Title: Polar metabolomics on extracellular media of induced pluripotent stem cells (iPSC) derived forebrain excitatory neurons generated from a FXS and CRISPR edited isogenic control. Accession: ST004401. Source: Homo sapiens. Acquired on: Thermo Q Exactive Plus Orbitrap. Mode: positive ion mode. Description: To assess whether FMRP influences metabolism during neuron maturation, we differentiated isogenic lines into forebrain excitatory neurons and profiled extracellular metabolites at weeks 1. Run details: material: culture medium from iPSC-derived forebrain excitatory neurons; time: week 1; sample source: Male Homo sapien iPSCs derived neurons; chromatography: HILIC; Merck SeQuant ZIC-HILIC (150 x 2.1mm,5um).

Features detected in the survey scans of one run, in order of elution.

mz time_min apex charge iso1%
309.165 10.22 4.8e5 1 15
291.155 10.22 1.6e5 - -
331.147 10.22 1.5e5 - -
202.922 10.22 1.3e5 - -
104.141 10.22 1.2e5 - -
118.082 10.22 6.4e4 - -
548.259 10.22 5.4e4 - -
104.075 10.22 4.4e4 - -
260.912 10.22 3.1e4 - -
221.186 10.25 1.6e5 - -
353.207 10.25 4.4e4 - -
353.129 10.25 4.4e4 - -
152.082 10.25 3.7e4 - -
265.139 10.27 4.3e5 1 16
351.151 10.27 7.8e4 - -
222.112 10.27 7.7e4 - -
150.027 10.27 4.9e4 - -
295.150 10.27 4.2e4 - -
146.060 10.27 3.3e4 - -
257.149 10.27 3.3e4 - -
137.984 10.29 1.1e5 - -
104.121 10.29 6.6e4 - -
205.118 10.29 4.1e4 - -
170.117 10.29 3.9e4 - -
291.640 10.29 3.1e4 - -
168.946 10.29 2.9e4 - -
112.040 10.29 2.8e4 - -
75.100 10.32 3.6e5 - -
145.051 10.32 1.9e5 - -
123.068 10.32 9.0e4 - -
167.118 10.32 6.9e4 - -
265.100 10.32 6.7e4 - -
123.092 10.32 4.6e4 - -
137.107 10.32 4.3e4 - -
121.076 10.32 3.4e4 - -
183.113 10.32 3.2e4 - -
236.164 10.32 2.5e4 - -
220.925 10.34 4.7e4 - -
476.199 10.34 4.7e4 - -
135.081 10.34 3.3e4 - -
